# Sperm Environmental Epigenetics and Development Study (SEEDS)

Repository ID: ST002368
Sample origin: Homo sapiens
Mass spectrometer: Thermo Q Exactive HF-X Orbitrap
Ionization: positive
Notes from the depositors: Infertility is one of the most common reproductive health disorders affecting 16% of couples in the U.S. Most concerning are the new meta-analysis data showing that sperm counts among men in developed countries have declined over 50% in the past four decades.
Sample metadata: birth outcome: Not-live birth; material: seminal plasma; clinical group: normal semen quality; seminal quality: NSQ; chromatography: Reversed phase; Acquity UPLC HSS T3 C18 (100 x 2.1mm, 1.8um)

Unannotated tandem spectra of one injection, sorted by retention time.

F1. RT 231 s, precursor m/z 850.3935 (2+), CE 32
strong (>30%): 850.384
medium (5-30%): 209.138 237.129 402.177 718.343 784.409 841.397 1199.556
weak (<5%): 532.333 718.832 841.867 1084.493 1200.505 1298.583

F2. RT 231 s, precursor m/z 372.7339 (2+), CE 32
strong (>30%): 84.081 129.102 240.134 363.730
medium (5-30%): 70.065 84.044 86.096 110.072 147.112 204.134 275.173 364.232 372.732 487.322

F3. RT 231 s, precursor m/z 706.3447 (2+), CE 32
strong (>30%): 187.144 599.280 599.776 706.347
medium (5-30%): 101.071 110.071 129.102 157.098 215.140 362.203 499.261 600.273 1197.558 1198.532

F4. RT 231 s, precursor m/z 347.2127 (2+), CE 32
strong (>30%): 84.081 86.097 91.055 110.072 129.103 136.076 156.079 287.184 347.215
medium (5-30%): 68.967 119.049 148.862 216.087 409.217

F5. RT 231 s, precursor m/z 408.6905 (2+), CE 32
strong (>30%): 84.045 84.081 110.072 129.102 302.799
medium (5-30%): 72.081 122.664 136.076 237.621 306.810 373.170 408.695 516.738 614.080

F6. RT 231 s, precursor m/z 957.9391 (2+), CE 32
strong (>30%): 957.928
medium (5-30%): 402.178 949.418 999.506
weak (<5%): 209.140 237.130 352.163 384.165 747.413 825.870 948.908 1000.479 1299.585 1414.586

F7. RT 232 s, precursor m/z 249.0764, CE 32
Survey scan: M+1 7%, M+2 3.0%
strong (>30%): 249.076
medium (5-30%): 231.067
weak (<5%): 158.833

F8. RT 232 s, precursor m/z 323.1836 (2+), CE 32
strong (>30%): 129.102 269.181 278.186 301.189 301.690
medium (5-30%): 72.081 95.061 110.071 240.135 260.176 269.679 278.688 292.184 323.188

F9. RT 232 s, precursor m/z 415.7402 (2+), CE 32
strong (>30%): 72.081 129.103 136.062 137.065 143.117 147.077 268.104 269.106
medium (5-30%): 84.081 86.097 130.050 171.112 201.125 660.369

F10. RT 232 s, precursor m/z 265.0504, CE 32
strong (>30%): 158.978 176.989 195.000 247.031
medium (5-30%): 191.005 209.016 213.010 232.008 247.083
weak (<5%): 145.017 208.977 219.087 222.996 229.072

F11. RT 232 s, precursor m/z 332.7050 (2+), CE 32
strong (>30%): 310.710 311.212
medium (5-30%): 72.081 110.071 114.102 139.084 156.077 249.178 258.184 287.023 287.707 465.345
weak (<5%): 301.708 406.297

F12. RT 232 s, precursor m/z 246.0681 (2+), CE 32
strong (>30%): 129.102 158.117 183.912 191.072 217.955 219.052 228.057 265.042
medium (5-30%): 199.943 201.924 203.939 213.961 227.940 231.970

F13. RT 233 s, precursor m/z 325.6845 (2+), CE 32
strong (>30%): 70.065 110.071 187.108
medium (5-30%): 86.097 325.685 367.209 395.204
weak (<5%): 71.069 99.092 122.072 150.066 290.168 464.261 581.305

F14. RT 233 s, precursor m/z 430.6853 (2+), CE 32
strong (>30%): 84.044 84.081 129.103 154.050 262.141
medium (5-30%): 72.081 88.040 101.071 110.072 239.149 240.135 279.060 373.179 408.696

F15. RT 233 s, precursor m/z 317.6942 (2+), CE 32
strong (>30%): 84.081 86.097 110.071 281.014 295.700 317.693
medium (5-30%): 84.044 136.062 156.078 255.178 263.177 264.186 286.179 350.234

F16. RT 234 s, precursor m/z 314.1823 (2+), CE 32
strong (>30%): 70.065 110.071 152.057 248.635 305.177 314.184
medium (5-30%): 86.096 97.028 166.099 225.632 249.138 257.640 300.062 305.677

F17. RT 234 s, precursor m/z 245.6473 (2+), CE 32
strong (>30%): 56.050 74.060 84.044 84.081 129.102 240.134
medium (5-30%): 58.065 86.096 222.124 236.642 258.145 260.197 371.229 389.239

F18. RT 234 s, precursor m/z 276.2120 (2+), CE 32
strong (>30%): 81.070 84.081 99.081 112.112 129.102 129.139 218.170 258.144 267.207 267.701 276.209
medium (5-30%): 85.029 98.096 258.692

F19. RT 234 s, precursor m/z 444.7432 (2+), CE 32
strong (>30%): 72.081 84.044 84.081 86.096 110.071 129.102 201.123
medium (5-30%): 70.065 88.039 102.056 141.103 147.076 175.120 229.117

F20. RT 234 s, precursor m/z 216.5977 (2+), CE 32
strong (>30%): 156.078 186.968 202.964 203.016
medium (5-30%): 84.044 84.960 99.080 116.070 160.917 170.913 174.932 175.904 185.007 218.865

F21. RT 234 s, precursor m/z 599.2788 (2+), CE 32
strong (>30%): 110.071 477.731 599.283
medium (5-30%): 120.081 129.102 195.086 319.141 387.194 396.199 509.261 526.253 590.783 636.320 817.392

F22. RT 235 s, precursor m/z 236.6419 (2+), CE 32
strong (>30%): 56.050 84.044 84.081 129.102 240.134
medium (5-30%): 58.066 74.060 86.097 185.092 206.116 222.124 258.144 260.196 371.229

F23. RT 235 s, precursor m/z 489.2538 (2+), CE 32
strong (>30%): 129.102 260.197 489.256
medium (5-30%): 74.060 84.081 140.070 147.113 203.103 231.098 240.134 243.171 359.193 432.713
weak (<5%): 110.072

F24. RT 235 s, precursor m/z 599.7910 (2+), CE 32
strong (>30%): 110.071 477.731 478.232 599.791
medium (5-30%): 120.081 129.102 195.087 235.120 319.140 387.194 396.199 526.258 590.785 591.285

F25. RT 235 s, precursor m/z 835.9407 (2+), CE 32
strong (>30%): 835.929
medium (5-30%): 201.123 709.900 758.897 767.412 767.904 768.395 827.428
weak (<5%): 156.077 710.391 758.408 778.432 778.922 827.931

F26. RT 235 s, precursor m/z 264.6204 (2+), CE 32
strong (>30%): 242.608
medium (5-30%): 84.081 86.097 214.097 226.002 233.602 234.095 243.109 247.029 251.612 260.195
weak (<5%): 176.989 186.066 195.002

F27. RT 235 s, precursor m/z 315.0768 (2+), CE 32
strong (>30%): 152.057 249.137 305.177 305.678
medium (5-30%): 70.065 84.045 86.096 166.097 248.635 253.153 258.143 276.156 301.061 306.180

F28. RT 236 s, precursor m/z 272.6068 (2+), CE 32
strong (>30%): 84.081 86.097 132.102 241.588 250.594 312.064
medium (5-30%): 218.586 251.097 258.900 266.056 284.072 294.054 351.074 369.087

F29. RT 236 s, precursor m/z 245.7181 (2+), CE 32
strong (>30%): 74.060 84.045 84.081 129.102 240.134
medium (5-30%): 56.050 86.096 130.106 222.124 236.643 258.145 260.196 371.228 389.238

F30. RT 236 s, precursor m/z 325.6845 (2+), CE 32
strong (>30%): 70.065 110.072 187.109
medium (5-30%): 60.044 84.081 86.096 129.103 152.144 240.134 325.683 367.207 395.201 402.223 445.735
